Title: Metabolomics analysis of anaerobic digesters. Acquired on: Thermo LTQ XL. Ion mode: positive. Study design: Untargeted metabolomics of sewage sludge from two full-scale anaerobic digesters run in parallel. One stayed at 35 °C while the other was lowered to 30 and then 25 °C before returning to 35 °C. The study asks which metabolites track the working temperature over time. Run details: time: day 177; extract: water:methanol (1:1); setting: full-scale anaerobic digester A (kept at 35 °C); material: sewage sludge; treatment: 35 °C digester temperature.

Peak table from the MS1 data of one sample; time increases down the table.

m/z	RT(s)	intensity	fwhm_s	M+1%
60.044	6	3.6e5	7	-
88.075	9	3.5e5	4	-
60.044	9	3.3e5	5	-
114.091	13	1.4e4	33	-
286.108	16	1.9e4	5	-
325.073	17	1.3e4	9	-
88.075	18	3.7e5	11	-
111.066	18	2.2e4	7	-
59.060	20	3.2e5	4	-
118.086	20	9.9e3	9	-
124.087	20	7.6e3	9	-
64.015	21	4.1e5	6	-
105.042	21	9.9e3	6	-
59.060	22	2.6e5	6	-
104.992	22	1.1e4	14	-
417.126	23	9.6e3	4	-
260.933	24	2.4e4	16	-
344.225	25	2.4e5	6	11
268.103	25	2.4e5	10	5
330.209	25	1.6e5	6	12
358.241	25	1.1e5	7	14
316.194	26	1.8e4	7	17
351.139	26	1.2e4	9	-
365.154	26	1.1e4	7	-
166.974	27	1.4e4	13	-
403.110	27	8.1e3	15	-
60.044	27	3.7e5	17	-
88.075	27	3.0e5	6	-
59.060	27	2.8e5	9	-
81.044	27	7.4e3	18	-
286.108	28	9.4e3	8	-
118.086	28	8.8e3	10	-
492.323	29	1.6e4	5	-
620.491	29	1.4e4	7	-
634.507	29	1.2e4	4	-
269.102	29	1.0e4	9	-
152.959	29	9.9e3	9	-
64.015	31	4.2e5	8	-
59.060	32	2.4e5	8	-
427.377	32	6.1e4	5	29
